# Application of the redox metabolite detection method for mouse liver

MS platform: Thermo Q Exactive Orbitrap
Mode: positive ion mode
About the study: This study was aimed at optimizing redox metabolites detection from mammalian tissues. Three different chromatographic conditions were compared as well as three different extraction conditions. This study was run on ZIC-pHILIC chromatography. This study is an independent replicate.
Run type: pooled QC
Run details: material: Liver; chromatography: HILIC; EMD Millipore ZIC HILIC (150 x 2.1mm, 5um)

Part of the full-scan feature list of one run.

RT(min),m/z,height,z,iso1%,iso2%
9.69,562.095,8.5e4,-,-,-
9.69,881.110,5.4e4,-,-,-
9.69,161.128,5.3e4,-,-,-
9.69,247.093,5.1e4,-,-,-
9.69,333.060,4.8e4,-,-,-
9.69,278.123,4.7e4,-,-,-
9.69,488.358,4.5e4,-,-,-
9.69,144.102,3.8e4,-,-,-
9.69,214.180,3.6e4,-,-,-
9.69,131.034,3.6e4,-,-,-
9.69,337.089,3.4e4,-,-,-
9.69,113.000,3.4e4,-,-,-
9.69,568.184,3.3e4,-,-,-
9.69,188.129,3.1e4,-,-,-
9.69,624.235,3.1e4,-,-,-
9.69,226.038,3.1e4,-,-,-
9.69,195.138,3.0e4,-,-,-
9.71,148.056,9.6e4,-,-,-
9.71,328.057,9.1e4,-,-,-
9.71,569.062,9.0e4,-,-,-
9.71,172.072,8.0e4,-,-,-
9.71,178.123,3.7e4,-,-,-
9.71,148.068,3.7e4,-,-,-
9.74,205.053,1.9e5,-,-,-
9.74,549.034,1.4e5,-,-,-
9.74,837.147,1.3e5,-,-,-
9.74,859.129,8.7e4,-,-,-
9.74,564.106,4.7e4,-,-,-
9.74,358.980,4.5e4,-,-,-
9.74,548.142,4.3e4,-,-,-
9.74,169.122,4.0e4,-,-,-
9.74,142.086,3.6e4,-,-,-
9.74,239.103,3.2e4,-,-,-
9.74,183.102,3.1e4,-,-,-
9.76,582.061,2.1e5,1,27,-
9.76,250.093,1.3e5,-,-,-
9.76,538.135,1.2e5,-,-,-
9.76,516.152,9.5e4,-,-,-
9.76,720.125,9.1e4,-,-,-
9.76,264.108,8.1e4,-,-,-
9.76,145.050,7.8e4,-,-,-
9.76,184.142,7.1e4,-,-,-
9.76,246.097,6.7e4,-,-,-
9.76,482.405,6.4e4,-,-,-
9.76,340.028,6.1e4,-,-,-
9.76,592.138,5.5e4,-,-,-
9.76,742.107,5.3e4,-,-,-
9.76,265.179,4.7e4,-,-,-
9.76,559.095,4.7e4,-,-,-
9.76,526.430,4.3e4,-,-,-
9.76,220.081,4.1e4,-,-,-
9.76,143.154,3.9e4,-,-,-
9.76,231.159,3.8e4,-,-,-
9.76,198.085,3.8e4,-,-,-
9.76,444.332,3.5e4,-,-,-
9.76,602.016,3.4e4,-,-,-
9.76,169.086,3.4e4,-,-,-
9.76,405.145,3.2e4,-,-,-
9.79,184.058,1.1e5,-,-,-
9.79,198.053,1.1e5,-,-,-
9.79,274.103,6.2e4,-,-,-
9.79,357.283,4.5e4,-,-,-
9.79,211.169,4.4e4,-,-,-
9.79,139.075,4.3e4,-,-,-
9.79,163.079,3.4e4,-,-,-
9.79,228.037,2.9e4,-,-,-
9.79,200.164,2.8e4,-,-,-
9.81,543.022,1.0e5,-,-,-
9.81,202.071,9.4e4,-,-,-
9.81,464.144,4.2e4,-,-,-
9.81,74.060,3.8e4,-,-,-
9.81,118.068,3.5e4,-,-,-
9.84,965.100,2.0e5,-,-,-
9.84,376.026,1.3e5,-,-,-
9.84,116.107,8.8e4,-,-,-
9.84,400.050,7.8e4,-,-,-
9.84,743.144,7.7e4,-,-,-
9.84,158.045,6.9e4,-,-,-
9.84,130.061,4.9e4,-,-,-
9.84,115.075,4.6e4,-,-,-
9.84,164.092,4.4e4,-,-,-
9.84,109.101,4.4e4,-,-,-
9.84,967.099,4.2e4,-,-,-
9.84,531.136,3.8e4,-,-,-
9.84,448.349,3.8e4,-,-,-
9.84,551.218,3.6e4,-,-,-
9.84,239.128,3.6e4,-,-,-
9.84,442.037,3.5e4,-,-,-
9.84,80.974,2.9e4,-,-,-
9.86,144.066,2.3e5,-,-,-
9.86,88.039,1.0e5,-,-,-
9.86,176.055,7.3e4,-,-,-
9.86,532.385,7.1e4,-,-,-
9.86,222.029,6.4e4,-,-,-
9.86,263.049,6.4e4,-,-,-
9.86,246.156,6.4e4,-,-,-
9.86,230.991,4.6e4,-,-,-
9.86,217.107,4.2e4,-,-,-
9.86,229.235,4.1e4,-,-,-
9.86,186.149,2.8e4,-,-,-
